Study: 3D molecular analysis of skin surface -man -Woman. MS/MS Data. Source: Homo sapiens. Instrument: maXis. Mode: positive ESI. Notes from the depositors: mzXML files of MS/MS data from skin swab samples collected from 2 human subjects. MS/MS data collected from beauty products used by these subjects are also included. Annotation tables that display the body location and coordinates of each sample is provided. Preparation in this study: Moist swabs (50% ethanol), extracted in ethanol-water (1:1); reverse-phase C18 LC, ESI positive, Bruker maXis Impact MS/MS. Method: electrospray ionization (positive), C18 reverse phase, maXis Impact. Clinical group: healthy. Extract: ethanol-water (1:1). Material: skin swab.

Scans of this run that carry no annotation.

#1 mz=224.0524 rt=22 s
120.081 / 1.00,
122.034 / 0.34,
152.930 / 0.35,
157.991 / 0.45,
166.091 / 0.32,
173.903 / 0.40,
184.020 / 0.32,
199.065 / 0.37,
200.032 / 0.31,
201.065 / 0.40,
206.081 / 0.35,
208.039 / 0.33,
209.056 / 0.37,
211.053 / 0.38

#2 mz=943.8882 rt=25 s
189.122 / 0.78,
205.042 / 0.78,
214.049 / 0.89,
503.284 / 1.00,
532.022 / 0.72,
626.884 / 0.83,
677.745 / 0.78,
691.066 / 0.98,
729.024 / 0.91,
750.140 / 0.85,
778.044 / 0.70,
813.656 / 0.78,
928.490 / 0.78,
938.742 / 0.89

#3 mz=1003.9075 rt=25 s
103.898 / 0.18,
516.933 / 0.19,
688.542 / 0.25,
763.987 / 0.20,
777.090 / 0.18,
789.509 / 0.21,
852.410 / 0.24,
852.968 / 0.21,
859.496 / 0.18,
898.229 / 0.22,
912.076 / 0.18,
922.001 / 0.19,
943.984 / 1.00,
944.966 / 0.18

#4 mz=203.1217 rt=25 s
90.918 / 0.80,
91.980 / 0.67,
100.934 / 0.68,
113.966 / 0.72,
115.005 / 0.95,
132.099 / 0.70,
141.018 / 0.77,
146.977 / 0.53,
162.006 / 0.68,
180.031 / 0.63,
182.971 / 1.00,
186.964 / 0.82,
201.036 / 0.62,
201.121 / 0.92

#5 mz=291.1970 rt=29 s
122.122 / 0.13,
147.033 / 0.14,
151.009 / 0.17,
158.129 / 0.14,
160.136 / 1.00,
161.133 / 0.15,
162.100 / 0.14,
169.196 / 0.16,
170.805 / 0.19,
203.899 / 0.16,
228.962 / 0.22,
235.054 / 0.20,
273.222 / 0.37,
289.136 / 0.14

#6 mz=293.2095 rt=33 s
94.066 / 0.15,
102.095 / 0.14,
141.886 / 0.12,
142.128 / 0.12,
145.059 / 0.12,
160.057 / 0.15,
160.135 / 1.00,
161.136 / 0.12,
162.110 / 0.15,
191.046 / 0.12,
199.889 / 0.12,
211.154 / 0.12,
273.220 / 0.15,
291.160 / 0.17

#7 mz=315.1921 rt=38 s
143.038 / 0.92,
159.029 / 0.90,
163.145 / 0.24,
200.134 / 0.92,
202.917 / 0.69,
208.902 / 0.65,
224.987 / 0.61,
226.057 / 0.67,
235.986 / 1.00,
240.137 / 0.92,
252.899 / 0.75,
303.010 / 0.45,
313.178 / 0.69

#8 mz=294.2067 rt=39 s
89.017 / 0.15,
101.084 / 0.16,
102.095 / 0.21,
111.116 / 0.18,
142.128 / 0.22,
150.057 / 0.20,
156.198 / 0.27,
160.135 / 1.00,
162.138 / 0.15,
165.060 / 0.26,
205.105 / 0.14,
251.079 / 0.20,
258.042 / 0.15,
279.249 / 0.17

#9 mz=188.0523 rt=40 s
110.980 / 0.72,
117.026 / 0.66,
144.087 / 0.50,
146.060 / 1.00,
155.982 / 0.49,
166.980 / 0.64,
170.013 / 0.49,
170.065 / 0.42,
170.984 / 0.59

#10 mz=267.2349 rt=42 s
81.886 / 0.84,
95.090 / 0.68,
98.982 / 1.00,
118.047 / 0.52,
135.003 / 0.82,
138.028 / 0.45,
150.966 / 0.45,
153.093 / 0.77,
163.993 / 0.77,
191.026 / 0.58,
193.004 / 0.76,
195.019 / 0.61,
205.904 / 0.53,
237.020 / 0.47

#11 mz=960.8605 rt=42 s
243.044 / 0.54,
260.037 / 1.00,
338.900 / 0.59,
589.668 / 0.76,
628.655 / 0.61,
662.903 / 0.85,
674.305 / 0.56,
687.760 / 0.72,
725.156 / 0.63,
773.904 / 0.67,
864.867 / 0.56,
913.304 / 0.69,
944.984 / 0.65,
959.335 / 0.76

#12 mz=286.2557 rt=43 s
97.069 / 0.80,
111.087 / 0.74,
115.080 / 0.79,
136.994 / 0.42,
181.165 / 0.74,
183.109 / 0.64,
193.009 / 0.68,
199.170 / 0.55,
215.198 / 0.53,
224.215 / 1.00,
229.013 / 0.47,
244.246 / 0.09,
265.255 / 0.56,
284.144 / 0.53
